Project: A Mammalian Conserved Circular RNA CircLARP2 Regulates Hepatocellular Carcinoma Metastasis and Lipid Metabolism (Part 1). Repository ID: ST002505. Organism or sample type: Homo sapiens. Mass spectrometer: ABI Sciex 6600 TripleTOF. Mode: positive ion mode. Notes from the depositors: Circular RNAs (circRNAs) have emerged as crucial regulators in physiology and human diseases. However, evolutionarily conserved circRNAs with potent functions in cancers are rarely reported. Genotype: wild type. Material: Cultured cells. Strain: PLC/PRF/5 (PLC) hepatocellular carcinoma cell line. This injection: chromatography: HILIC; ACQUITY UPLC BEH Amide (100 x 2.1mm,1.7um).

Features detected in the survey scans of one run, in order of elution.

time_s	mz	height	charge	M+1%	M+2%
261	604.774	8.7e3	-	-	-
261	372.826	8.7e3	-	-	-
261	610.844	7.7e3	1	21	62
261	308.847	6.9e3	-	-	-
261	658.828	2.3e3	-	-	-
262	316.919	1.0e4	-	-	-
262	470.801	7.8e3	-	-	-
262	178.873	7.2e3	-	-	-
262	218.942	7.1e3	-	-	-
262	414.895	5.6e3	-	-	-
262	192.906	5.6e3	-	-	-
262	318.916	4.0e3	-	-	-
262	379.925	3.1e3	-	-	-
262	1031.766	2.9e3	-	-	-
262	292.879	2.7e3	-	-	-
262	655.884	2.3e3	-	-	-
262	770.963	1.9e4	-	-	-
262	573.016	1.7e4	-	-	-
262	672.990	1.5e4	-	-	-
262	387.988	7.5e3	-	-	-
262	575.016	6.4e3	-	-	-
262	443.900	4.9e3	-	-	-
262	541.876	3.0e3	-	-	-
263	742.067	1.5e4	-	-	-
263	644.089	1.3e4	-	-	-
263	840.041	1.3e4	-	-	-
263	813.139	1.1e4	-	-	-
263	842.038	7.8e3	-	-	-
263	411.047	7.7e3	-	-	-
263	263.977	4.1e3	-	-	-
263	479.032	3.8e3	-	-	-
263	478.037	3.7e3	-	-	-
263	219.026	3.5e3	-	-	-
263	290.016	3.3e3	-	-	-
263	94.929	2.3e3	-	-	-
264	530.137	1.8e4	1	26	-
264	715.161	1.5e4	-	-	-
264	433.028	1.4e4	1	14	45
264	166.086	1.3e4	1	18	-
264	580.094	1.2e4	1	21	41
264	884.213	1.1e4	-	-	-
264	450.995	8.8e3	-	-	-
264	452.993	7.6e3	-	-	-
264	717.160	6.1e3	-	-	-
264	1055.260	5.3e3	1	35	-
264	699.188	5.0e3	1	29	37
264	459.067	4.9e3	-	-	-
264	868.238	4.0e3	-	-	-
264	663.191	4.0e3	-	-	-
264	602.074	2.7e3	-	-	-
264	564.119	2.7e3	-	-	-
264	604.075	2.5e3	-	-	-
264	233.173	2.4e3	-	-	-
264	1037.284	2.4e3	-	-	-
264	112.051	1.8e4	-	-	-
264	361.088	1.1e4	-	-	-
264	188.069	8.0e3	1	19	-
264	182.056	4.4e3	-	-	-
264	442.166	3.9e3	-	-	-
264	325.089	3.8e3	-	-	-
264	337.909	2.5e3	-	-	-
265	192.039	9.5e3	-	-	-
265	299.134	5.4e3	-	-	-
266	69.069	2.2e4	1	10	-
266	155.563	6.0e3	-	-	-
266	272.278	5.3e3	-	-	-
266	339.096	4.1e3	-	-	-
266	117.725	3.9e3	-	-	-
266	236.165	3.3e3	-	-	-
266	417.053	3.2e3	-	-	-
266	221.185	8.2e3	1	10	-
267	432.233	4.2e3	1	22	-
267	393.021	3.9e3	-	-	-
267	85.835	2.4e3	-	-	-
268	301.141	1.1e4	-	-	-
268	234.038	3.6e3	-	-	-
268	292.197	2.6e3	-	-	-
268	247.176	2.5e3	-	-	-
268	276.046	2.4e3	-	-	-
268	240.107	1.6e4	-	-	-
268	223.971	8.4e3	1	9	-
268	230.067	4.6e3	-	-	-
268	178.084	4.3e3	-	-	-
269	176.065	3.1e3	-	-	-
269	216.040	2.8e3	-	-	-
270	335.215	2.0e4	1	18	-
270	232.167	8.7e3	-	-	-
270	481.033	3.5e3	-	-	-
270	465.060	2.7e3	-	-	-
270	168.065	1.4e4	-	-	-
270	280.059	1.2e4	-	-	-
270	144.101	1.1e4	-	-	-
271	202.106	1.9e4	1	13	-
271	181.046	1.5e4	-	-	-
271	144.064	1.3e4	-	-	-
271	436.274	1.3e4	-	-	-
271	457.253	7.4e3	-	-	-
271	205.092	6.4e3	-	-	-
271	373.171	6.2e3	-	-	-
271	435.030	4.8e3	-	-	-
